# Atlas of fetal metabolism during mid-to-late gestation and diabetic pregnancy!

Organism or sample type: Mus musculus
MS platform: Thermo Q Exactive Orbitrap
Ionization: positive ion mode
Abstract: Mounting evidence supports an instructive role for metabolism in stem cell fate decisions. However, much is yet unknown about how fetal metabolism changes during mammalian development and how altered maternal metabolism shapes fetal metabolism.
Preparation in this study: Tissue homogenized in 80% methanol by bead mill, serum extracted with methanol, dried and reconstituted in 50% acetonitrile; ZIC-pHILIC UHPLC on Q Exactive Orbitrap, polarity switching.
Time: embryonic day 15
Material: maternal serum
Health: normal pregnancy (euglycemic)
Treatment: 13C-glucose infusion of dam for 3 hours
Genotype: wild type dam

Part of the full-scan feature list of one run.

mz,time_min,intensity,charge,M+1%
325.1530,3.89,2.2e5,1,12
115.0633,3.89,1.7e5,-,-
149.0805,3.89,1.4e5,-,-
212.1296,3.89,9.9e4,-,-
136.0479,3.89,7.9e4,-,-
158.1712,3.89,5.0e4,-,-
279.1316,3.89,4.2e4,-,-
212.1164,3.89,3.0e4,-,-
139.0176,3.89,3.0e4,-,-
158.1308,3.89,2.3e4,-,-
203.1022,3.89,2.3e4,-,-
242.1574,3.89,2.1e4,-,-
282.2210,3.89,2.1e4,-,-
235.1282,3.89,1.9e4,-,-
401.1010,3.89,1.8e4,-,-
393.3211,3.89,1.7e4,-,-
199.1562,3.94,9.7e4,2,25
400.2430,3.94,9.3e4,-,-
185.0567,3.94,9.2e4,-,-
212.0141,3.94,7.2e4,-,-
158.1383,3.94,6.9e4,-,-
339.1401,3.94,5.5e4,-,-
341.1484,3.94,4.6e4,-,-
158.1229,3.94,3.5e4,-,-
212.0736,3.94,3.1e4,-,-
213.1342,3.94,2.9e4,-,-
241.0422,3.94,2.4e4,-,-
191.0772,3.94,2.0e4,-,-
152.0564,3.94,1.9e4,-,-
207.0390,3.94,1.8e4,-,-
148.1329,3.99,3.6e5,1,7
166.1435,3.99,3.3e5,1,11
166.1067,3.99,2.9e5,1,10
447.3570,3.99,1.9e5,1,26
114.0530,3.99,1.7e5,1,14
200.2368,3.99,1.3e5,1,14
114.0991,3.99,1.3e5,-,-
166.0917,3.99,1.2e5,-,-
103.0544,3.99,1.1e5,-,-
652.3745,3.99,1.1e5,1,46
